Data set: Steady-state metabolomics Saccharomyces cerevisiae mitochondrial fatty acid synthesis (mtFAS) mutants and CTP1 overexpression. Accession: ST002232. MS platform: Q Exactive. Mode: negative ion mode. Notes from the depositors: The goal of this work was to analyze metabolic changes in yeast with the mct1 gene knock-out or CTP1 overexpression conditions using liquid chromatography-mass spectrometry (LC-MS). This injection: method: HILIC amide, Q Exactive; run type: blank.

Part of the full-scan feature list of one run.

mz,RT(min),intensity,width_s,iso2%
92.029,3.85,1.2e6,10,-
117.029,3.85,1.1e6,4,-
157.016,3.85,9.9e5,4,-
118.045,3.85,9.4e5,2,-
82.041,3.85,5.5e6,5,-
276.100,3.85,2.0e6,5,-
253.103,3.85,1.3e6,2,-
269.079,3.85,1.2e6,6,-
225.053,3.85,9.7e5,9,-
279.111,3.86,2.3e6,5,-
239.069,3.86,2.3e6,7,-
303.111,3.86,1.8e6,3,-
293.127,3.86,1.6e6,2,-
277.095,3.86,1.4e6,2,-
266.079,3.86,1.2e6,7,-
84.029,3.88,2.2e6,1,-
82.030,3.90,4.5e6,1,-
106.045,3.91,4.4e6,2,-
120.061,3.91,1.7e6,4,-
106.005,3.91,1.1e6,3,-
223.074,3.92,5.0e6,2,-
124.015,3.92,2.5e6,2,-
250.084,3.92,2.4e6,1,-
198.042,3.92,2.2e6,1,-
173.066,3.92,1.9e6,3,-
167.036,3.92,1.9e6,1,-
209.058,3.92,1.9e6,1,-
238.073,3.92,1.7e6,2,-
263.105,3.92,1.5e6,3,-
317.127,3.92,1.4e6,1,-
224.058,3.92,1.2e6,8,-
183.042,3.92,1.2e6,3,-
294.111,3.92,1.2e6,2,-
332.137,3.92,1.1e6,5,-
279.100,3.92,1.1e6,1,-
344.138,3.92,1.0e6,3,-
265.084,3.92,1.0e6,3,-
283.264,3.93,1.8e6,3,-
82.030,3.94,5.6e6,3,-
121.056,3.94,1.9e6,2,-
118.045,3.94,9.8e5,5,-
84.029,3.95,2.6e6,3,-
106.046,3.96,2.1e6,3,-
145.016,3.97,1.8e6,2,-
82.041,3.97,5.6e6,3,-
106.038,3.97,4.5e6,1,-
81.046,3.97,3.7e6,7,-
106.045,3.97,3.3e6,3,-
148.063,3.97,3.1e6,15,-
226.093,3.97,1.5e6,3,-
238.093,3.97,1.1e6,2,-
142.016,3.97,9.9e5,3,-
121.056,3.98,1.4e6,3,-
108.021,3.98,5.8e6,4,-
121.028,3.98,3.9e6,2,-
141.021,3.98,3.7e6,5,-
124.015,3.98,2.6e6,2,-
118.005,3.98,2.4e6,4,-
101.000,3.98,2.3e6,2,-
133.016,3.98,1.6e6,2,-
103.018,3.98,1.3e6,2,-
134.000,3.98,1.2e6,2,-
80.002,3.98,1.1e6,3,-
82.030,3.99,5.8e6,3,-
97.005,3.99,2.6e6,2,-
109.005,3.99,1.3e6,2,-
106.046,3.99,2.0e6,3,-
135.971,3.99,1.3e6,7,-
244.120,3.99,9.5e5,3,-
117.021,4.00,5.1e6,5,-
82.030,4.00,4.5e6,1,-
131.041,4.00,4.2e6,3,-
132.040,4.00,3.6e6,3,-
108.040,4.00,3.3e6,3,-
130.029,4.00,1.6e6,5,-
291.111,4.00,1.6e6,3,-
280.095,4.00,1.4e6,1,-
194.047,4.00,1.2e6,2,-
173.058,4.00,1.1e6,3,-
145.040,4.00,1.1e6,1,-
180.042,4.00,1.0e6,3,-
281.248,4.00,1.3e6,3,-
255.233,4.01,2.1e6,2,-
117.021,4.02,6.1e6,3,-
170.047,4.02,5.7e6,4,-
121.028,4.02,4.8e6,2,-
141.021,4.02,4.4e6,3,-
132.021,4.02,4.0e6,3,-
124.015,4.02,3.6e6,2,-
97.005,4.02,3.3e6,2,-
102.010,4.02,2.6e6,2,-
145.016,4.02,2.5e6,4,-
103.018,4.02,2.0e6,2,-
154.041,4.02,1.9e6,2,-
156.032,4.02,1.8e6,5,-
168.032,4.02,1.6e6,3,-
118.045,4.02,1.3e6,2,-
128.026,4.02,1.2e6,5,-
82.041,4.03,5.5e6,3,-
118.005,4.03,3.1e6,2,-
185.071,4.03,1.7e6,5,-
140.026,4.03,1.3e6,4,-
108.021,4.03,5.6e6,5,-
99.020,4.03,4.0e6,5,-
92.029,4.03,1.1e6,1,-
133.016,4.04,2.5e6,2,-
157.016,4.04,1.1e6,7,-
101.000,4.05,2.4e6,2,-
80.002,4.05,1.1e6,4,-
106.046,4.06,2.9e6,1,-
120.061,4.06,1.7e6,3,-
106.047,4.06,1.3e6,4,-
118.045,4.06,1.1e6,4,-
186.086,4.06,1.1e6,2,-
180.032,4.06,1.1e6,1,-
82.030,4.08,5.6e6,5,-
133.056,4.08,1.4e6,5,-
82.030,4.11,5.0e6,1,-
207.042,4.13,9.4e5,2,-
106.046,4.13,2.6e6,2,-
121.056,4.13,1.6e6,3,-
209.058,4.13,1.5e6,3,-
92.029,4.13,1.2e6,6,-
82.030,4.14,5.3e6,2,-
106.037,4.14,4.8e6,2,-
108.021,4.14,4.6e6,1,-
131.041,4.14,4.1e6,1,-
144.044,4.14,3.3e6,3,-
97.005,4.14,3.0e6,2,-
118.005,4.14,2.7e6,2,-
106.036,4.14,2.7e6,1,-
124.015,4.14,2.6e6,2,-
144.021,4.14,2.6e6,3,-
119.049,4.14,1.9e6,3,-
103.018,4.14,1.3e6,1,-
101.000,4.14,1.2e6,1,-
120.061,4.14,1.1e6,2,-
118.045,4.14,1.0e6,2,-
141.021,4.14,4.2e6,3,-
132.040,4.14,3.9e6,3,-
186.042,4.14,3.3e6,1,-
145.016,4.14,2.5e6,3,-
133.016,4.14,2.3e6,2,-
171.031,4.14,2.3e6,3,-
276.100,4.14,2.3e6,3,-
235.074,4.14,2.3e6,3,-
167.036,4.14,1.9e6,3,-
197.047,4.14,1.6e6,3,-
114.010,4.14,1.6e6,4,-
303.111,4.14,1.5e6,1,-
117.029,4.14,1.4e6,2,-
221.058,4.14,1.3e6,3,-
172.027,4.14,1.2e6,2,-
148.015,4.14,1.2e6,1,-
309.122,4.14,1.1e6,3,-
344.137,4.14,9.6e5,3,-
82.030,4.17,5.6e6,2,-
117.021,4.17,5.2e6,2,-
121.028,4.17,3.9e6,3,-
132.021,4.17,3.6e6,3,-
119.045,4.17,2.8e6,2,-
102.010,4.17,2.7e6,1,-
77.014,4.17,2.3e6,2,-
123.032,4.17,1.7e6,2,-
106.005,4.17,1.6e6,2,-
145.040,4.17,1.2e6,3,-
147.040,4.17,1.1e6,3,-
118.045,4.17,1.0e6,3,-
141.021,4.18,4.6e6,3,-
144.020,4.18,3.2e6,3,-
133.016,4.18,2.0e6,3,-
171.031,4.18,1.9e6,3,-
103.018,4.18,1.4e6,3,-
108.034,4.18,1.3e6,4,-
183.042,4.18,1.2e6,2,-
123.040,4.18,1.2e6,4,-
210.042,4.18,1.1e6,8,-
89.018,4.18,9.6e5,9,-
96.960,4.18,1.1e6,10,-
168.032,4.19,1.4e6,3,-
169.040,4.19,9.8e5,5,-
85.004,4.19,6.0e6,217,-
170.047,4.19,5.9e6,3,-
238.085,4.19,3.4e6,3,-
264.100,4.19,3.1e6,3,-
186.042,4.19,2.4e6,3,-
198.042,4.19,2.0e6,3,-
239.069,4.19,1.8e6,3,-
167.036,4.19,1.7e6,3,-
221.058,4.19,1.3e6,3,-
238.073,4.19,1.2e6,3,-
173.058,4.19,1.2e6,2,-
201.042,4.19,1.1e6,5,-
252.100,4.20,6.3e6,4,-
211.074,4.20,6.1e6,5,-
239.105,4.20,4.9e6,3,-
223.074,4.20,4.8e6,3,-
162.079,4.20,4.5e6,2,-
110.036,4.20,4.4e6,3,-
81.046,4.20,4.1e6,8,-
